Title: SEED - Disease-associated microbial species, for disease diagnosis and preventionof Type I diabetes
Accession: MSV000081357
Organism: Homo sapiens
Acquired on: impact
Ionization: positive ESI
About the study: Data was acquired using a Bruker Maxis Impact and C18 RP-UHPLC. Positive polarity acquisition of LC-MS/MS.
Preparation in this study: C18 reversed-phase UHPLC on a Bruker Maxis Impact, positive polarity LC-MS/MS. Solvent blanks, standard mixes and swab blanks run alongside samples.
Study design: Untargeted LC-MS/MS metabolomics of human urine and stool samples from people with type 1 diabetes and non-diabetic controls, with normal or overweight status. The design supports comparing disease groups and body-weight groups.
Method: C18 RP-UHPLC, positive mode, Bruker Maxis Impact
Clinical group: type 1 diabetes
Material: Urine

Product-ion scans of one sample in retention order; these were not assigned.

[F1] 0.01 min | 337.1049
258.9624 : 999; 250.9386 : 539; 232.9282 : 351; 337.1032 : 348; 214.9167 : 273; 276.9719 : 247; 233.9679 : 210; 158.9285 : 169; 294.9183 : 162; 204.9314 : 155
198.9945 : 148; 240.9532 : 135; 259.9580 : 117; 222.9456 : 115

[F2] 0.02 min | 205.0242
84.9598 : 999; 98.9868 : 597; 116.9964 : 311; 144.9919 : 292; 163.0017 : 212; 135.0072 : 207; 174.9849 : 187; 102.9696 : 167; 184.9708 : 97; 156.9724 : 89
138.9626 : 83; 181.0127 : 83; 153.0165 : 76; 166.9589 : 42

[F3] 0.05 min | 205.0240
84.9601 : 999; 98.9869 : 719; 144.9921 : 362; 163.0027 : 298; 116.9969 : 245; 135.0068 : 217; 102.9704 : 215; 174.9846 : 182; 156.9747 : 155; 184.9692 : 98
181.0120 : 79; 153.0182 : 77; 120.9804 : 73; 138.9630 : 42

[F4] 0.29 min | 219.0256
144.1013 : 999; 84.0809 : 200; 85.0285 : 153; 148.0601 : 118; 130.0868 : 94; 145.1049 : 91; 143.1186 : 71; 217.1532 : 57; 130.1212 : 54; 158.0871 : 36
116.0663 : 30

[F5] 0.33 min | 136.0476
94.0650 : 999; 92.0497 : 498; 93.0454 : 266; 96.0438 : 178; 110.0588 : 129; 121.0397 : 113; 78.0356 : 102; 66.0360 : 98; 119.0317 : 93

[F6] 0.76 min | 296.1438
150.0766 : 999; 226.0374 : 281; 85.0285 : 268; 258.9620 : 244; 215.0211 : 220; 244.0482 : 195; 208.0279 : 174; 179.0011 : 161; 197.0105 : 138; 270.0249 : 111
107.0475 : 100; 185.0114 : 97; 233.9667 : 89; 121.0276 : 83

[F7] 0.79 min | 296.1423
150.0766 : 999; 85.0292 : 197; 226.0370 : 155; 258.9645 : 144; 215.0210 : 123; 244.0497 : 107; 197.0099 : 105; 179.0006 : 94; 208.0279 : 90; 107.0488 : 71
276.9739 : 59; 185.0120 : 51; 167.0000 : 49; 270.0303 : 46

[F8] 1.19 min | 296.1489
136.0613 : 999; 258.9626 : 725; 85.0293 : 290; 233.9657 : 260; 107.0492 : 194; 276.9757 : 192; 296.1519 : 123; 250.9419 : 80; 132.0432 : 74; 213.0109 : 67
137.0605 : 64; 200.9399 : 60; 259.9609 : 58; 189.0428 : 51

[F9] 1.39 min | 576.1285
254.0328 : 999; 415.0804 : 865; 236.0225 : 509; 397.0704 : 408; 210.0427 : 302; 327.1009 : 267; 272.0432 : 252; 228.0539 : 242; 345.1117 : 240; 416.0833 : 227
192.0323 : 181; 218.0120 : 181; 105.0336 : 157; 255.0371 : 96

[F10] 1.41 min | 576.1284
254.0328 : 999; 415.0809 : 921; 236.0219 : 503; 397.0705 : 415; 210.0431 : 288; 345.1118 : 267; 272.0431 : 257; 228.0535 : 249; 416.0829 : 222; 327.1016 : 212
192.0323 : 176; 218.0115 : 168; 105.0333 : 146; 255.0355 : 115

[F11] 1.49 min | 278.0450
210.0424 : 999; 192.0318 : 774; 228.0531 : 620; 254.0326 : 345; 174.0216 : 316; 234.9512 : 167; 236.0231 : 155; 162.0217 : 133; 180.0321 : 124; 211.0474 : 105
105.0323 : 105; 245.0281 : 90; 199.0271 : 86; 218.0105 : 83

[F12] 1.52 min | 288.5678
105.0332 : 999; 210.0429 : 803; 192.0321 : 565; 228.0525 : 457; 174.0219 : 258; 254.0327 : 154; 236.0229 : 118; 180.0621 : 113; 106.0356 : 100; 162.0214 : 81
180.0335 : 75; 224.0500 : 71; 211.0451 : 70; 272.0412 : 59

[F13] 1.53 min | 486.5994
105.0330 : 999; 471.0378 : 322; 453.0291 : 319; 180.0634 : 216; 454.0331 : 81; 106.0349 : 75; 367.0108 : 71; 282.0305 : 69; 254.0313 : 67; 296.0564 : 57
435.0154 : 57; 472.0469 : 55; 181.0650 : 49; 245.0286 : 49

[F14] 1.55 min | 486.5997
105.0337 : 999; 471.0383 : 423; 180.0652 : 362; 453.0275 : 313; 454.0299 : 124; 254.0302 : 111; 367.0104 : 97; 106.0379 : 66; 427.0468 : 57; 264.0189 : 56
309.0816 : 56; 236.0217 : 51; 455.0296 : 48; 308.1189 : 47

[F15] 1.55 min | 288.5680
105.0335 : 999; 210.0434 : 632; 228.0537 : 521; 192.0325 : 468; 174.0215 : 256; 254.0324 : 178; 180.0622 : 143; 236.0222 : 92; 224.0486 : 80; 180.0317 : 79
106.0362 : 74; 211.0475 : 65; 162.0223 : 64; 181.0174 : 62

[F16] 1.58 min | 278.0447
210.0424 : 999; 228.0537 : 758; 192.0322 : 755; 174.0233 : 278; 254.0324 : 274; 234.9503 : 159; 236.0219 : 144; 105.0337 : 131; 180.0328 : 129; 162.0216 : 127
211.0469 : 80; 163.0073 : 74; 272.0439 : 71; 229.0559 : 65

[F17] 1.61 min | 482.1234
277.0846 : 999; 259.0741 : 588; 278.0875 : 172; 295.1000 : 124; 236.0580 : 123; 312.0685 : 113; 260.0590 : 112; 206.0477 : 111; 303.0650 : 110; 97.9910 : 75
321.0749 : 74; 218.0483 : 67; 192.0350 : 62; 287.0999 : 61

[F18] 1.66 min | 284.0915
91.0541 : 999; 277.0862 : 613; 221.0443 : 506; 142.0168 : 485; 160.0269 : 480; 259.0738 : 479; 203.0348 : 421; 236.0589 : 339; 130.0487 : 284; 97.9918 : 263
116.0016 : 238; 192.0327 : 235; 124.0068 : 225; 206.0488 : 220

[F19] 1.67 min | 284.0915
91.0546 : 999; 277.0840 : 435; 142.0171 : 396; 160.0267 : 315; 221.0431 : 306; 259.0743 : 283; 116.0020 : 198; 203.0329 : 190; 195.0690 : 184; 130.0497 : 163
124.0061 : 156; 97.9918 : 154; 236.0599 : 153; 185.0214 : 150

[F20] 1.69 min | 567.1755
277.0847 : 999; 259.0742 : 482; 303.0690 : 199; 278.0877 : 178; 312.0696 : 169; 344.1277 : 160; 567.1744 : 141; 295.0964 : 75; 479.1971 : 74; 321.0742 : 73
287.0989 : 68; 260.0742 : 52; 345.1273 : 49; 523.1910 : 45

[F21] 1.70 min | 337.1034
254.0316 : 999; 210.0435 : 925; 228.0523 : 781; 192.0325 : 752; 268.0742 : 456; 236.0221 : 405; 337.1050 : 345; 174.0210 : 312; 291.0894 : 287; 258.9622 : 272
272.0427 : 265; 218.0119 : 238; 335.0794 : 203; 250.0641 : 189

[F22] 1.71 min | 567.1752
277.0849 : 999; 259.0739 : 483; 567.1764 : 175; 303.0653 : 170; 312.0687 : 167; 344.1273 : 142; 278.0873 : 128; 479.1965 : 93; 295.0937 : 75; 435.1234 : 65
287.0987 : 63; 523.1864 : 62; 321.0754 : 60; 260.0757 : 55

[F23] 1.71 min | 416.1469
277.0847 : 999; 130.0491 : 996; 259.0748 : 543; 91.0535 : 302; 147.0756 : 145; 84.0441 : 133; 142.0170 : 129; 136.0660 : 123; 162.0407 : 111; 260.0598 : 107
278.0804 : 103; 210.0422 : 100; 160.0280 : 99; 192.0331 : 91

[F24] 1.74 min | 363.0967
277.0851 : 999; 259.0743 : 808; 236.0582 : 394; 218.0475 : 310; 260.0601 : 234; 142.0166 : 192; 206.0484 : 190; 224.0577 : 181; 160.0263 : 160; 210.0445 : 156
192.0322 : 155; 97.9905 : 154; 116.0014 : 154; 303.0637 : 143

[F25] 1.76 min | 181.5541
91.0544 : 999; 105.0343 : 629; 142.0172 : 368; 160.0283 : 336; 124.0052 : 173; 77.0404 : 107; 178.0385 : 100; 95.0493 : 98; 106.0383 : 74; 92.0568 : 70
97.9893 : 65; 174.9854 : 54; 121.0163 : 49; 116.0019 : 47

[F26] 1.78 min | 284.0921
91.0544 : 999; 277.0859 : 556; 259.0750 : 418; 142.0170 : 357; 160.0280 : 325; 221.0443 : 288; 203.0343 : 236; 130.0496 : 219; 236.0594 : 197; 97.9917 : 193
124.0068 : 179; 185.0236 : 136; 218.0480 : 133; 206.0481 : 130

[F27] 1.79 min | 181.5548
91.0551 : 999; 142.0169 : 481; 160.0273 : 360; 105.0350 : 284; 124.0064 : 220; 158.0132 : 133; 97.9918 : 124; 174.9843 : 93; 140.0020 : 85; 139.0304 : 71
92.0544 : 70; 176.0234 : 68; 178.0345 : 59; 77.0401 : 59

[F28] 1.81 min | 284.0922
91.0546 : 999; 277.0862 : 447; 142.0172 : 394; 259.0754 : 367; 160.0278 : 333; 221.0440 : 256; 203.0335 : 249; 97.9913 : 216; 236.0591 : 214; 124.0064 : 169
130.0493 : 169; 218.0486 : 166; 206.0482 : 165; 116.0008 : 145

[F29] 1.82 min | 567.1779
277.0858 : 999; 259.0751 : 496; 303.0669 : 251; 312.0705 : 228; 344.1281 : 152; 278.0887 : 151; 567.1780 : 137; 321.0755 : 94; 479.1962 : 87; 260.0752 : 81
295.0963 : 67; 523.1873 : 59; 435.1231 : 59; 281.0714 : 49

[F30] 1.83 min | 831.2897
567.1778 : 999; 277.0859 : 368; 568.1815 : 306; 435.1215 : 205; 344.1281 : 202; 479.1977 : 190; 523.1873 : 158; 259.0748 : 144; 569.1823 : 64; 309.0819 : 58
480.1996 : 54; 462.1718 : 53; 312.0714 : 52; 524.1918 : 49

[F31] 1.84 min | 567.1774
277.0859 : 999; 259.0749 : 507; 303.0673 : 257; 312.0706 : 231; 278.0882 : 158; 344.1284 : 150; 567.1776 : 133; 479.1973 : 88; 321.0768 : 85; 281.0727 : 72
260.0779 : 71; 295.0970 : 69; 435.1225 : 69; 523.1881 : 50

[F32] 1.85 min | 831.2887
567.1771 : 999; 277.0854 : 352; 568.1804 : 329; 344.1275 : 205; 435.1214 : 180; 479.1980 : 171; 523.1870 : 152; 259.0743 : 116; 569.1844 : 64; 278.0873 : 58
480.1989 : 54; 303.0670 : 49; 312.0710 : 49; 309.0824 : 47

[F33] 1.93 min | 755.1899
277.0854 : 999; 567.1760 : 935; 259.0746 : 482; 344.1277 : 317; 568.1779 : 292; 509.0910 : 275; 491.0797 : 265; 479.1975 : 224; 523.1901 : 218; 339.0876 : 209
321.0735 : 164; 278.0881 : 159; 287.1011 : 136; 345.1278 : 82

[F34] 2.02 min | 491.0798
277.0850 : 999; 259.0746 : 689; 278.0846 : 129; 236.0594 : 125; 405.0281 : 124; 260.0707 : 113; 206.0466 : 96; 287.1018 : 89; 312.0678 : 83; 387.0192 : 76
224.0612 : 75; 321.0778 : 70; 303.0657 : 63; 97.9913 : 56

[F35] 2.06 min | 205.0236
84.9598 : 999; 98.9856 : 571; 144.9911 : 317; 116.9961 : 290; 174.9848 : 202; 142.0168 : 187; 91.0541 : 183; 135.0075 : 167; 163.0003 : 156; 156.9741 : 140
102.9689 : 109; 160.0286 : 97; 184.9703 : 91; 181.0117 : 70

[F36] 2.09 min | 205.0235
84.9599 : 999; 98.9870 : 735; 116.9961 : 369; 144.9909 : 328; 163.0014 : 225; 174.9837 : 198; 135.0059 : 196; 102.9696 : 155; 181.0114 : 134; 156.9736 : 118
184.9661 : 113; 120.9812 : 93; 91.0538 : 91; 138.9677 : 73

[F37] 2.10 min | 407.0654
262.9894 : 999; 280.9997 : 669; 199.0269 : 639; 323.0214 : 544; 244.9769 : 520; 305.0101 : 502; 241.0478 : 404; 181.0163 : 350; 217.0363 : 249; 163.0055 : 223
98.9864 : 185; 259.0636 : 168; 286.9972 : 156; 116.9966 : 151

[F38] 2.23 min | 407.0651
262.9899 : 999; 199.0276 : 743; 181.0176 : 707; 280.9999 : 677; 323.0217 : 652; 305.0099 : 533; 217.0379 : 390; 244.9764 : 374; 98.9864 : 221; 226.9668 : 204
241.0481 : 204; 163.0067 : 189; 259.0596 : 173; 286.9992 : 166

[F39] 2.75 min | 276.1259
135.0801 : 999; 234.9513 : 687; 163.0748 : 646; 93.0696 : 419; 121.0638 : 263; 148.1118 : 261; 181.0864 : 218; 117.0694 : 218; 252.9615 : 195; 122.0595 : 187
107.0497 : 184; 216.9400 : 130; 84.0802 : 122; 120.0788 : 121

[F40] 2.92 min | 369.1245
177.0540 : 999; 145.0279 : 491; 130.0643 : 436; 176.0701 : 304; 149.0608 : 82; 117.0333 : 78; 178.0546 : 55; 146.0320 : 51; 131.0677 : 40; 195.0656 : 32

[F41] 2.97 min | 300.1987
231.0537 : 999; 202.1069 : 687; 249.0637 : 682; 102.0908 : 633; 213.0422 : 579; 145.0489 : 434; 255.0891 : 299; 195.0318 : 231; 123.1154 : 217; 216.1230 : 200
159.0655 : 176; 81.0716 : 154; 232.0598 : 122; 273.0984 : 116

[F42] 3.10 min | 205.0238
84.9603 : 999; 98.9858 : 458; 116.9964 : 292; 163.0030 : 264; 144.9907 : 227; 130.0645 : 220; 174.9819 : 211; 135.0077 : 125; 102.9699 : 115; 153.0174 : 100
81.9608 : 88; 118.0659 : 69; 138.9611 : 54; 79.0523 : 53

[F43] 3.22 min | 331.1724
331.1714 : 999; 149.0591 : 282; 85.0290 : 76; 105.0343 : 50; 109.0997 : 48; 133.0988 : 45; 151.1111 : 40; 245.1059 : 33; 286.9294 : 31; 107.0873 : 30
150.0616 : 27; 250.9362 : 27; 223.0358 : 27; 149.0942 : 26

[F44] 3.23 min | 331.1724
331.1718 : 999; 149.0594 : 403; 105.0333 : 146; 85.0284 : 115; 150.0626 : 76; 109.1009 : 75; 133.1003 : 72; 144.1006 : 68; 81.0717 : 60; 123.1163 : 48
145.0515 : 46; 202.1059 : 39; 261.0656 : 38; 223.0358 : 36

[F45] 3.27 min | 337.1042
337.1032 : 999; 258.9609 : 530; 261.0924 : 296; 250.9370 : 291; 134.0944 : 174; 276.9730 : 158; 158.9246 : 132; 259.9627 : 124; 279.1008 : 124; 297.1069 : 109
181.0503 : 106; 198.9943 : 99; 232.9268 : 99; 233.9653 : 95

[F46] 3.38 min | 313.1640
149.0586 : 999; 170.0600 : 620; 95.0855 : 316; 130.0649 : 296; 105.0342 : 254; 142.0649 : 193; 154.0853 : 119; 161.1319 : 100; 311.1863 : 100; 134.0956 : 96
113.0953 : 95; 269.1075 : 81; 137.1319 : 76; 229.1139 : 76

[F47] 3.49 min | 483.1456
293.1462 : 999; 307.1149 : 879; 305.0986 : 356; 294.1478 : 133; 483.1449 : 124; 308.1169 : 118; 263.0804 : 101; 306.1031 : 82; 169.0569 : 75; 308.2215 : 66
141.0186 : 65; 309.1614 : 52; 313.1371 : 48; 203.0684 : 47

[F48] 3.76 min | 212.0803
98.9753 : 999; 116.9851 : 559; 81.0707 : 274; 134.9977 : 188; 95.0847 : 135; 176.9781 : 99; 190.9820 : 67; 93.0727 : 63; 141.0198 : 58; 128.9853 : 56
67.0577 : 54

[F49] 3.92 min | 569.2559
141.0177 : 999; 159.0284 : 508; 177.0381 : 174; 85.0283 : 74; 142.0213 : 61; 131.0330 : 52; 390.2322 : 47; 113.0234 : 40; 317.0479 : 31

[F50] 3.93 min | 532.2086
199.0206 : 999; 375.0534 : 632; 355.1725 : 485; 217.0312 : 412; 532.2068 : 146; 181.0100 : 133; 162.9994 : 115; 357.0419 : 111; 376.0581 : 92; 356.1762 : 86
313.1323 : 72; 200.0241 : 72; 119.0103 : 69; 393.0624 : 68

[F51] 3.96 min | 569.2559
141.0176 : 999; 159.0281 : 473; 177.0396 : 145; 85.0282 : 82; 390.2329 : 78; 142.0208 : 72; 131.0328 : 59; 113.0240 : 47; 389.2300 : 43; 160.0324 : 30

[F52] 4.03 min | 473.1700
315.1474 : 999; 297.1389 : 340; 203.0575 : 215; 333.1581 : 186; 185.0488 : 151; 316.1527 : 140; 473.1697 : 123; 295.1576 : 119; 287.1182 : 115; 281.1403 : 83
253.1409 : 80; 221.0694 : 78; 298.1408 : 71; 223.0843 : 68

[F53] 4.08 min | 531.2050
531.2042 : 999; 315.1476 : 536; 199.0207 : 221; 355.1732 : 203; 473.1692 : 154; 393.0617 : 141; 333.1577 : 118; 297.1373 : 112; 491.1793 : 103; 217.0304 : 94
316.1489 : 61; 513.1942 : 49; 356.1743 : 41; 353.2303 : 37

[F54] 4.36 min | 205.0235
84.9596 : 999; 98.9862 : 588; 116.9965 : 363; 163.0018 : 346; 102.9699 : 263; 144.9903 : 259; 135.0050 : 183; 153.0185 : 90; 181.0103 : 81; 174.9861 : 70
164.1056 : 46

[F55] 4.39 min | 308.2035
182.1164 : 999; 122.0953 : 958; 247.1792 : 184; 183.1193 : 144; 126.0906 : 115; 123.0993 : 111; 85.0279 : 87; 164.1085 : 73; 259.1205 : 60; 83.0854 : 57
136.1103 : 50; 133.1016 : 47; 180.1022 : 47; 105.0690 : 46

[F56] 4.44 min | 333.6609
149.0588 : 999; 250.9377 : 321; 232.9268 : 236; 105.0338 : 229; 214.9176 : 139; 150.0631 : 135; 258.9617 : 117; 158.9288 : 107; 294.9216 : 93; 186.9200 : 81
194.9476 : 81; 176.9369 : 77; 195.1367 : 66; 331.2071 : 63

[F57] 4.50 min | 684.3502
355.1728 : 999; 199.0208 : 479; 217.0311 : 190; 356.1759 : 128; 445.1385 : 114; 141.0177 : 111; 159.0283 : 109; 177.0387 : 90; 139.1474 : 67; 463.1487 : 57
162.9999 : 52; 83.0860 : 46; 505.1602 : 33; 181.0100 : 31

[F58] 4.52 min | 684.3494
355.1727 : 999; 199.0208 : 468; 217.0312 : 190; 356.1760 : 126; 445.1385 : 116; 141.0177 : 99; 159.0282 : 99; 177.0389 : 91; 139.1476 : 65; 463.1485 : 57
162.9995 : 47; 83.0860 : 43; 505.1603 : 32; 181.0099 : 31

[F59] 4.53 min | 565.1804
445.1387 : 999; 389.1474 : 385; 232.9974 : 351; 407.1581 : 348; 463.1484 : 339; 343.1443 : 305; 446.1415 : 261; 208.9958 : 192; 251.0066 : 188; 190.9864 : 169
306.9952 : 149; 361.1510 : 114; 325.0050 : 110; 371.1399 : 105

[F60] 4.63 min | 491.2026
233.0058 : 999; 209.0046 : 857; 190.9931 : 830; 389.1480 : 740; 205.0099 : 660; 251.0165 : 562; 329.1266 : 562; 407.1591 : 457; 116.9965 : 319; 172.9841 : 302
186.9998 : 300; 98.9778 : 299; 431.1706 : 290; 214.9958 : 272
